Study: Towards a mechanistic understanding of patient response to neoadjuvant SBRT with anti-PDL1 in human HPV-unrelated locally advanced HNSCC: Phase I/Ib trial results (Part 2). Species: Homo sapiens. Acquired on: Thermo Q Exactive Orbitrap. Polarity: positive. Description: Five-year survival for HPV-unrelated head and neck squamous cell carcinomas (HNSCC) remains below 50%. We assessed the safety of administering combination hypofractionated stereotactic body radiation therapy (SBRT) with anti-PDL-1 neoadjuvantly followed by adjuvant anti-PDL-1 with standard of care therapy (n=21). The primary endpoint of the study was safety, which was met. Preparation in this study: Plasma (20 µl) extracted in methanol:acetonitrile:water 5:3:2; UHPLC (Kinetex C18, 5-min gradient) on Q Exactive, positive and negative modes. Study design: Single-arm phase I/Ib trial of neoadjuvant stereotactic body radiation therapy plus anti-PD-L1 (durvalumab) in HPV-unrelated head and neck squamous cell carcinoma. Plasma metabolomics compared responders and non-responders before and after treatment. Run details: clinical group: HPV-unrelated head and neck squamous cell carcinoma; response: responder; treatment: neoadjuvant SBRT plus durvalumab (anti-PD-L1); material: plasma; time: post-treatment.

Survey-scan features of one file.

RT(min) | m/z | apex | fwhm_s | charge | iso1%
1.55 | 189.066 | 3.7e4 | 9 | - | -
1.55 | 531.922 | 3.2e4 | 11 | - | -
1.55 | 642.736 | 2.8e4 | 4 | - | -
1.55 | 959.777 | 2.5e4 | 7 | - | -
1.55 | 534.940 | 2.5e4 | 3 | - | -
1.55 | 142.985 | 2.4e4 | 2 | - | -
1.55 | 115.039 | 2.0e4 | 3 | - | -
1.56 | 707.669 | 2.7e4 | 18 | - | -
1.56 | 214.003 | 1.9e4 | 3 | - | -
1.56 | 73.065 | 3.8e4 | 53 | - | -
1.56 | 698.729 | 3.6e4 | 21 | - | -
1.56 | 293.910 | 3.2e4 | 15 | - | -
1.56 | 755.704 | 3.2e4 | 13 | - | -
1.56 | 486.864 | 2.7e4 | 8 | - | -
1.56 | 250.147 | 2.3e4 | 5 | - | -
1.56 | 91.054 | 2.3e4 | 3 | - | -
1.56 | 519.884 | 2.2e4 | 5 | - | -
1.56 | 86.087 | 1.9e4 | 3 | - | -
1.57 | 716.701 | 1.3e5 | 20 | - | -
1.57 | 731.704 | 9.1e4 | 17 | - | -
1.57 | 222.081 | 4.4e4 | 11 | - | -
1.57 | 127.123 | 4.0e4 | 14 | - | -
1.57 | 130.123 | 2.8e4 | 13 | - | -
1.57 | 127.086 | 2.6e4 | 4 | - | -
1.57 | 753.746 | 2.5e4 | 6 | - | -
1.57 | 209.153 | 2.1e4 | 5 | - | -
1.57 | 122.096 | 1.7e4 | 2 | - | -
1.57 | 717.699 | 1.9e5 | 19 | 1 | 36
1.57 | 377.377 | 1.6e5 | 19 | - | -
1.57 | 313.426 | 7.3e4 | 17 | 2 | 32
1.57 | 487.870 | 6.9e4 | 9 | - | -
1.57 | 655.801 | 6.4e4 | 9 | - | -
1.57 | 537.897 | 3.9e4 | 18 | - | -
1.57 | 375.954 | 2.6e4 | 6 | - | -
1.57 | 376.963 | 2.3e4 | 4 | - | -
1.57 | 181.122 | 2.2e4 | 7 | - | -
1.57 | 808.780 | 1.7e4 | 2 | - | -
1.58 | 488.879 | 4.2e5 | 21 | 1 | 17
1.58 | 637.762 | 2.3e5 | 21 | - | -
1.58 | 318.956 | 2.3e5 | 7 | - | -
1.58 | 235.071 | 1.4e5 | 20 | - | -
1.58 | 652.733 | 1.2e5 | 7 | - | -
1.58 | 722.708 | 9.8e4 | 18 | - | -
1.58 | 758.727 | 5.0e4 | 16 | - | -
1.58 | 444.852 | 4.4e4 | 15 | - | -
1.58 | 669.701 | 3.8e4 | 13 | - | -
1.58 | 314.423 | 3.6e4 | 8 | - | -
1.58 | 718.860 | 3.1e4 | 8 | - | -
1.58 | 699.863 | 2.9e4 | 2 | - | -
1.58 | 771.769 | 2.5e4 | 7 | - | -
1.58 | 350.029 | 2.5e4 | 3 | - | -
1.58 | 250.091 | 2.3e4 | 4 | - | -
1.58 | 230.070 | 2.3e4 | 2 | - | -
1.58 | 381.013 | 2.3e4 | 6 | - | -
1.58 | 192.053 | 1.4e5 | 8 | - | -
1.59 | 128.107 | 1.2e5 | 17 | - | -
1.59 | 164.136 | 7.7e4 | 61 | - | -
1.59 | 727.708 | 3.3e4 | 9 | - | -
1.59 | 158.081 | 3.1e4 | 10 | - | -
1.59 | 963.884 | 3.0e4 | 9 | - | -
1.59 | 195.138 | 2.9e4 | 11 | - | -
1.59 | 211.131 | 2.9e4 | 14 | - | -
1.59 | 129.066 | 2.8e4 | 7 | - | -
1.59 | 187.050 | 2.8e4 | 4 | - | -
1.59 | 185.153 | 2.6e4 | 4 | - | -
1.59 | 352.112 | 2.5e4 | 3 | - | -
1.59 | 234.170 | 2.4e4 | 3 | - | -
1.59 | 379.882 | 2.3e4 | 5 | - | -
1.59 | 205.107 | 2.2e4 | 2 | - | -
1.59 | 317.948 | 2.0e4 | 3 | - | -
1.59 | 196.993 | 1.9e4 | 3 | - | -
1.60 | 643.236 | 3.4e4 | 11 | - | -
1.60 | 658.739 | 2.9e4 | 9 | - | -
1.60 | 227.200 | 2.3e4 | 26 | - | -
1.60 | 213.185 | 2.1e4 | 9 | - | -
1.60 | 377.876 | 6.9e4 | 11 | - | -
1.60 | 148.039 | 4.3e4 | 6 | - | -
1.60 | 314.962 | 2.6e4 | 2 | - | -
1.60 | 171.138 | 2.5e4 | 11 | - | -
1.60 | 759.727 | 2.4e4 | 3 | - | -
1.60 | 776.726 | 2.3e4 | 3 | - | -
1.60 | 127.112 | 2.0e4 | 5 | - | -
1.61 | 88.084 | 1.4e5 | 18 | - | -
1.61 | 674.808 | 9.6e4 | 7 | - | -
1.61 | 280.162 | 8.2e4 | 61 | - | -
1.61 | 712.752 | 4.7e4 | 15 | - | -
1.61 | 89.071 | 2.9e4 | 7 | - | -
1.61 | 197.154 | 2.1e4 | 5 | - | -
1.61 | 183.138 | 1.9e4 | 3 | - | -
1.61 | 750.749 | 1.6e4 | 1 | - | -
1.61 | 122.547 | 4.9e4 | 3 | - | -
1.61 | 194.096 | 2.9e4 | 7 | - | -
1.61 | 139.087 | 2.7e4 | 18 | - | -
1.61 | 176.128 | 2.6e4 | 3 | - | -
1.61 | 126.091 | 2.4e4 | 3 | - | -
1.61 | 123.117 | 2.1e4 | 5 | - | -
1.61 | 133.097 | 2.1e4 | 3 | - | -
1.62 | 638.762 | 3.2e4 | 9 | - | -
1.62 | 169.997 | 2.3e4 | 8 | - | -
1.62 | 266.086 | 2.3e4 | 3 | - | -
1.62 | 131.534 | 1.8e5 | 3 | - | -
1.62 | 99.044 | 9.1e4 | 54 | - | -
1.62 | 236.074 | 7.1e4 | 26 | - | -
1.62 | 249.040 | 3.3e4 | 3 | - | -
1.62 | 750.694 | 3.2e4 | 8 | - | -
1.62 | 228.232 | 3.0e4 | 47 | - | -
1.62 | 220.051 | 2.5e4 | 8 | - | -
1.62 | 132.065 | 2.5e4 | 5 | - | -
1.62 | 182.022 | 2.4e4 | 3 | - | -
1.62 | 85.028 | 2.3e4 | 5 | - | -
1.62 | 78.999 | 2.1e4 | 4 | - | -
1.62 | 694.713 | 2.1e4 | 3 | - | -
1.62 | 129.091 | 2.1e4 | 4 | - | -
1.63 | 99.013 | 3.0e4 | 3 | - | -
1.64 | 271.226 | 2.0e4 | 6 | - | -
1.65 | 248.042 | 6.8e4 | 7 | - | -
1.65 | 112.519 | 5.4e4 | 5 | - | -
1.65 | 70.073 | 3.2e4 | 14 | - | -
1.65 | 197.117 | 2.2e4 | 4 | - | -
1.65 | 173.117 | 2.1e4 | 6 | - | -
1.66 | 122.534 | 4.2e4 | 24 | - | -
1.66 | 216.019 | 3.1e4 | 6 | - | -
1.66 | 208.014 | 3.0e4 | 5 | - | -
1.66 | 534.941 | 3.0e4 | 3 | - | -
1.66 | 313.926 | 2.4e4 | 5 | - | -
1.67 | 99.013 | 3.2e4 | 4 | - | -
1.67 | 350.029 | 2.9e4 | 4 | - | -
1.67 | 828.784 | 2.8e4 | 7 | - | -
1.67 | 240.055 | 2.5e4 | 6 | - | -
1.67 | 118.967 | 2.4e4 | 5 | - | -
1.67 | 408.041 | 2.2e4 | 3 | - | -
1.67 | 699.864 | 3.6e4 | 4 | - | -
1.67 | 133.930 | 2.7e4 | 4 | - | -
1.67 | 139.050 | 2.6e4 | 3 | - | -
1.67 | 135.970 | 2.2e4 | 6 | - | -
1.67 | 204.966 | 2.0e4 | 2 | - | -
1.68 | 88.112 | 1.1e5 | 10 | - | -
1.68 | 245.034 | 7.8e4 | 8 | - | -
1.68 | 122.547 | 5.1e4 | 2 | - | -
1.68 | 287.980 | 4.0e4 | 5 | - | -
1.68 | 281.922 | 2.8e4 | 5 | - | -
1.68 | 97.040 | 2.5e4 | 3 | - | -
1.68 | 252.174 | 2.2e4 | 13 | - | -
1.68 | 194.117 | 4.2e5 | 2 | - | -
1.68 | 96.961 | 2.2e4 | 2 | - | -
1.68 | 151.941 | 2.1e4 | 4 | - | -
1.68 | 112.075 | 2.0e4 | 3 | - | -
1.68 | 134.928 | 1.8e4 | 2 | - | -
1.68 | 115.039 | 1.8e4 | 2 | - | -
1.68 | 223.096 | 1.8e4 | 2 | - | -
1.70 | 349.017 | 3.8e4 | 7 | - | -
1.70 | 142.967 | 2.6e4 | 4 | - | -
1.70 | 163.965 | 2.4e4 | 8 | - | -
1.70 | 151.096 | 1.1e5 | 21 | - | -
1.70 | 247.166 | 9.3e4 | 1 | - | -
1.70 | 129.102 | 7.9e4 | 2 | - | -
1.70 | 250.147 | 2.3e4 | 4 | - | -
1.71 | 166.097 | 4.7e4 | 2 | - | -
1.71 | 195.123 | 3.2e5 | 2 | - | -
1.71 | 827.922 | 1.5e5 | 2 | 3 | 81
1.71 | 621.569 | 1.2e5 | 1 | - | -
1.71 | 165.112 | 1.1e5 | 1 | - | -
1.71 | 220.118 | 8.1e4 | 2 | - | -
1.71 | 240.180 | 5.1e4 | 1 | - | -
1.71 | 120.081 | 5.1e4 | 2 | - | -
1.72 | 123.964 | 4.3e5 | 2 | - | -
1.72 | 186.981 | 3.5e5 | 10 | - | -
1.72 | 128.951 | 3.0e5 | 6 | - | -
1.72 | 195.993 | 3.0e5 | 10 | - | -
1.72 | 243.099 | 2.5e5 | 1 | - | -
1.72 | 189.980 | 1.9e5 | 2 | - | -
1.72 | 169.977 | 1.9e5 | 7 | - | -
1.72 | 828.090 | 1.8e5 | 1 | - | -
1.72 | 111.984 | 1.5e5 | 9 | - | -
1.72 | 710.079 | 1.4e5 | 2 | - | -
1.72 | 201.073 | 1.2e5 | 1 | - | -
1.72 | 152.995 | 9.9e4 | 7 | - | -
1.72 | 166.086 | 9.1e4 | 2 | - | -
1.72 | 165.983 | 7.3e4 | 4 | - | -
1.72 | 127.075 | 5.5e4 | 6 | - | -
1.72 | 289.980 | 5.3e4 | 5 | - | -
1.72 | 140.011 | 5.1e4 | 2 | - | -
1.72 | 79.498 | 4.9e4 | 5 | - | -
1.72 | 381.985 | 3.9e4 | 2 | - | -
1.72 | 324.084 | 4.5e5 | 1 | - | -
1.72 | 167.998 | 4.2e5 | 9 | - | -
1.72 | 116.962 | 3.8e5 | 51 | - | -
1.72 | 115.964 | 3.7e5 | 51 | - | -
1.72 | 175.954 | 3.5e5 | 7 | - | -
1.72 | 232.154 | 3.4e5 | 1 | - | -
1.72 | 150.128 | 2.9e5 | 2 | - | -
1.72 | 201.008 | 2.7e5 | 6 | - | -
1.72 | 174.957 | 2.6e5 | 7 | - | -
1.72 | 145.979 | 2.4e5 | 1 | - | -
1.72 | 172.956 | 2.4e5 | 6 | - | -
1.72 | 141.994 | 2.3e5 | 7 | - | -
1.72 | 126.091 | 1.8e5 | 2 | - | -
1.72 | 180.159 | 1.7e5 | 2 | - | -
1.72 | 117.959 | 1.6e5 | 11 | - | -
1.72 | 240.078 | 1.4e5 | 3 | - | -
1.72 | 98.013 | 1.4e5 | 6 | - | -
1.72 | 150.996 | 1.2e5 | 4 | - | -
1.72 | 181.988 | 1.2e5 | 4 | - | -
1.72 | 177.952 | 1.1e5 | 6 | - | -
1.72 | 147.977 | 1.1e5 | 1 | - | -
1.72 | 186.987 | 7.9e4 | 8 | - | -
1.72 | 182.962 | 6.1e4 | 5 | - | -
1.72 | 166.991 | 5.6e4 | 5 | - | -
1.73 | 155.107 | 3.7e5 | 2 | - | -
1.73 | 171.149 | 3.6e5 | 71 | - | -
1.73 | 256.175 | 3.3e5 | 1 | - | -
1.73 | 170.118 | 3.2e5 | 1 | - | -
1.73 | 90.507 | 2.7e5 | 2 | - | -
1.73 | 119.085 | 2.4e5 | 1 | - | -
1.73 | 284.206 | 2.3e5 | 1 | - | -
1.73 | 184.567 | 2.3e5 | 1 | - | -
1.73 | 143.072 | 1.7e5 | 2 | - | -
1.73 | 100.513 | 1.4e5 | 7 | - | -
1.73 | 95.085 | 1.3e5 | 2 | - | -
1.73 | 103.050 | 1.1e5 | 66 | - | -
1.73 | 203.091 | 9.6e4 | 1 | - | -
1.73 | 391.284 | 8.5e4 | 43 | - | -
1.73 | 165.031 | 8.1e4 | 61 | - | -
1.73 | 98.060 | 6.3e4 | 20 | - | -
1.73 | 290.978 | 6.1e4 | 7 | - | -
1.73 | 228.007 | 5.8e4 | 4 | - | -
1.73 | 347.012 | 5.1e4 | 3 | - | -
1.73 | 181.133 | 3.6e5 | 1 | - | -
1.73 | 261.144 | 3.4e5 | 1 | - | -
1.73 | 130.065 | 2.7e5 | 2 | - | -
1.73 | 231.120 | 1.6e5 | 2 | - | -
1.73 | 254.196 | 1.3e5 | 1 | - | -
1.73 | 117.057 | 1.1e5 | 1 | - | -
1.73 | 206.094 | 1.1e5 | 1 | - | -
1.73 | 70.064 | 9.3e4 | 1 | - | -
1.73 | 195.113 | 8.8e4 | 2 | - | -
1.73 | 142.991 | 7.6e4 | 5 | - | -
1.73 | 149.988 | 6.8e4 | 3 | - | -
1.73 | 128.071 | 6.7e4 | 1 | - | -
1.74 | 111.044 | 4.5e5 | 2 | - | -
1.74 | 107.068 | 4.3e5 | 1 | - | -
1.74 | 211.071 | 3.4e5 | 1 | - | -
1.74 | 285.037 | 3.2e5 | 2 | - | -
1.74 | 542.143 | 3.0e5 | 1 | - | -
1.74 | 314.181 | 2.8e5 | 1 | - | -
1.74 | 242.011 | 2.8e5 | 2 | - | -
1.74 | 81.053 | 2.8e5 | 10 | - | -
1.74 | 147.026 | 2.4e5 | 2 | - | -
1.74 | 246.007 | 1.8e5 | 2 | - | -
1.74 | 112.520 | 1.7e5 | 4 | - | -
1.74 | 286.034 | 1.6e5 | 2 | - | -
1.74 | 158.117 | 1.5e5 | 2 | - | -
1.74 | 83.049 | 1.5e5 | 1 | - | -
1.74 | 287.008 | 1.2e5 | 2 | - | -
1.74 | 136.112 | 1.2e5 | 3 | - | -
1.74 | 494.066 | 1.1e5 | 1 | - | -
1.74 | 98.961 | 9.2e4 | 4 | - | -
1.74 | 172.976 | 7.6e4 | 9 | - | -
1.74 | 112.967 | 7.2e4 | 5 | - | -
1.74 | 114.055 | 6.2e4 | 2 | - | -
1.74 | 81.070 | 5.7e4 | 9 | - | -
1.74 | 113.060 | 5.6e4 | 7 | - | -
1.75 | 358.207 | 3.3e5 | 1 | - | -
1.75 | 505.905 | 3.3e5 | 1 | - | -
1.75 | 245.099 | 3.2e5 | 1 | - | -
1.75 | 179.128 | 2.6e5 | 1 | - | -
1.75 | 223.117 | 2.5e5 | 1 | - | -
1.75 | 178.991 | 1.8e5 | 4 | - | -
1.75 | 242.034 | 1.6e5 | 4 | - | -
1.75 | 151.075 | 1.4e5 | 2 | - | -
1.75 | 120.025 | 1.3e5 | 2 | - | -
1.75 | 111.039 | 1.2e5 | 7 | - | -
1.75 | 199.096 | 1.2e5 | 2 | - | -
1.75 | 155.994 | 1.0e5 | 3 | - | -
1.75 | 190.050 | 1.0e5 | 2 | - | -
1.75 | 200.012 | 8.1e4 | 3 | - | -
1.75 | 81.520 | 8.1e4 | 3 | - | -
1.75 | 164.067 | 7.6e4 | 3 | - | -
1.75 | 143.107 | 7.1e4 | 3 | - | -
1.75 | 99.959 | 5.8e4 | 9 | - | -
1.75 | 94.065 | 5.0e4 | 4 | - | -
1.75 | 267.143 | 1.3e5 | 1 | - | -
1.75 | 183.020 | 1.0e5 | 6 | - | -
1.75 | 143.981 | 1.0e5 | 5 | - | -
1.75 | 167.107 | 7.5e4 | 4 | - | -
1.75 | 124.956 | 6.6e4 | 4 | - | -
1.76 | 486.864 | 3.8e5 | 2 | - | -
1.76 | 314.217 | 3.2e5 | 1 | - | -
1.76 | 490.174 | 2.6e5 | 1 | - | -
1.76 | 215.983 | 1.9e5 | 4 | - | -
1.76 | 218.978 | 1.4e5 | 4 | - | -
1.76 | 176.952 | 1.1e5 | 1 | - | -
1.76 | 138.995 | 9.6e4 | 3 | - | -
1.76 | 134.060 | 8.9e4 | 3 | - | -
1.76 | 737.508 | 4.0e5 | 1 | - | -
1.76 | 663.958 | 3.8e5 | 2 | - | -
1.76 | 102.034 | 3.4e5 | 4 | - | -
1.76 | 664.157 | 3.1e5 | 2 | - | -
1.76 | 217.107 | 1.8e5 | 3 | - | -
1.76 | 183.010 | 1.8e5 | 4 | - | -
1.76 | 89.507 | 1.6e5 | 3 | - | -
1.76 | 89.060 | 1.5e5 | 8 | - | -
1.76 | 139.018 | 1.4e5 | 2 | - | -
1.76 | 196.017 | 1.4e5 | 7 | - | -
1.76 | 110.522 | 1.2e5 | 2 | - | -
1.76 | 91.504 | 1.1e5 | 4 | - | -
1.77 | 829.696 | 3.7e5 | 1 | - | -
1.77 | 829.944 | 3.6e5 | 2 | - | -
1.77 | 663.858 | 2.9e5 | 1 | - | -
1.77 | 287.100 | 2.2e5 | 1 | - | -
1.77 | 453.343 | 4.3e5 | 1 | - | -
1.77 | 664.057 | 3.5e5 | 2 | - | -
1.77 | 554.216 | 3.2e5 | 1 | - | -
1.77 | 299.045 | 2.3e5 | 2 | - | -
1.77 | 197.129 | 1.6e5 | 1 | - | -
1.78 | 803.163 | 4.5e5 | 2 | - | -
1.78 | 372.259 | 3.3e5 | 1 | - | -
1.78 | 300.029 | 3.2e5 | 2 | - | -
1.78 | 123.080 | 2.2e5 | 4 | - | -
1.78 | 171.138 | 2.0e5 | 2 | - | -
1.78 | 250.165 | 1.9e5 | 2 | - | -
1.78 | 467.121 | 3.6e5 | 1 | - | -
1.78 | 243.063 | 3.4e5 | 2 | - | -
1.78 | 211.115 | 3.3e5 | 2 | - | -
1.78 | 141.091 | 2.6e5 | 2 | - | -
1.79 | 432.202 | 4.2e5 | 1 | - | -
1.79 | 589.792 | 4.0e5 | 2 | - | -
1.79 | 304.048 | 3.9e5 | 2 | - | -
1.79 | 300.053 | 3.6e5 | 2 | - | -
1.79 | 185.165 | 2.8e5 | 1 | - | -
1.79 | 418.170 | 2.7e5 | 2 | - | -
1.79 | 85.078 | 1.8e5 | 6 | - | -
1.79 | 237.169 | 3.2e5 | 1 | - | -
1.80 | 146.060 | 2.3e5 | 1 | - | -
1.80 | 369.111 | 2.0e5 | 2 | - | -
1.80 | 185.081 | 1.4e5 | 2 | - | -
1.80 | 151.075 | 9.2e4 | 3 | - | -
1.81 | 216.981 | 4.4e5 | 3 | - | -
1.81 | 195.993 | 2.7e5 | 3 | - | -
1.81 | 175.954 | 2.3e5 | 3 | - | -
1.81 | 325.222 | 2.3e5 | 1 | - | -
1.81 | 257.167 | 2.1e5 | 1 | - | -
1.81 | 366.111 | 2.0e5 | 1 | - | -
1.81 | 385.219 | 1.8e5 | 2 | - | -
1.81 | 100.510 | 1.7e5 | 3 | - | -
1.81 | 141.994 | 1.4e5 | 3 | - | -
1.81 | 215.127 | 1.3e5 | 2 | - | -
1.81 | 259.153 | 1.3e5 | 1 | - | -
1.81 | 183.020 | 1.2e5 | 2 | - | -
1.81 | 93.037 | 1.1e5 | 2 | - | -
1.81 | 123.040 | 1.1e5 | 3 | - | -
1.81 | 137.987 | 1.1e5 | 3 | - | -
1.81 | 126.972 | 1.0e5 | 3 | - | -
1.81 | 228.007 | 9.9e4 | 2 | - | -
1.81 | 152.071 | 8.1e4 | 4 | - | -
1.81 | 201.008 | 7.9e4 | 2 | - | -
1.81 | 224.011 | 7.0e4 | 2 | - | -
1.81 | 201.112 | 4.5e5 | 1 | - | -
1.81 | 132.531 | 4.5e5 | 3 | - | -
1.81 | 91.006 | 4.1e5 | 4 | - | -
1.81 | 186.981 | 3.6e5 | 3 | - | -
1.81 | 113.017 | 3.6e5 | 4 | - | -
1.81 | 430.300 | 3.4e5 | 1 | - | -
1.81 | 207.101 | 3.1e5 | 2 | - | -
1.81 | 211.144 | 2.9e5 | 2 | - | -
1.81 | 174.957 | 2.9e5 | 3 | - | -
1.81 | 94.045 | 2.6e5 | 6 | - | -
1.81 | 242.153 | 2.5e5 | 1 | - | -
1.81 | 241.104 | 2.1e5 | 2 | - | -
1.81 | 332.243 | 2.0e5 | 1 | - | -
1.81 | 109.022 | 1.8e5 | 3 | - | -
1.81 | 122.096 | 1.7e5 | 2 | - | -
1.81 | 227.175 | 1.7e5 | 1 | - | -
1.81 | 195.102 | 1.7e5 | 3 | - | -
1.81 | 227.010 | 1.6e5 | 3 | - | -
1.81 | 242.982 | 1.6e5 | 3 | - | -
1.81 | 204.123 | 1.6e5 | 1 | - | -
1.81 | 161.096 | 1.5e5 | 2 | - | -
1.81 | 518.352 | 1.4e5 | 1 | - | -
1.81 | 115.088 | 1.4e5 | 1 | - | -
1.81 | 209.078 | 1.3e5 | 1 | - | -
1.81 | 632.806 | 1.3e5 | 4 | - | -
1.81 | 116.962 | 1.2e5 | 3 | - | -
1.81 | 130.522 | 9.7e4 | 2 | - | -
1.81 | 257.138 | 9.6e4 | 2 | - | -
1.81 | 141.959 | 8.6e4 | 2 | - | -
1.81 | 90.526 | 8.4e4 | 3 | - | -
1.81 | 151.035 | 7.8e4 | 2 | - | -
1.81 | 95.085 | 7.8e4 | 5 | - | -
1.81 | 97.065 | 7.5e4 | 5 | - | -
1.82 | 548.233 | 3.3e5 | 2 | 1 | 23
1.82 | 326.085 | 1.9e5 | 1 | - | -
1.82 | 636.758 | 1.6e5 | 3 | - | -
1.82 | 117.959 | 1.0e5 | 3 | - | -
1.82 | 153.993 | 3.3e5 | 4 | - | -
1.82 | 183.010 | 2.9e5 | 3 | - | -
1.82 | 198.017 | 2.8e5 | 3 | - | -
1.82 | 272.164 | 2.8e5 | 1 | - | -
1.82 | 514.264 | 2.4e5 | 1 | - | -
1.82 | 134.060 | 2.1e5 | 2 | - | -
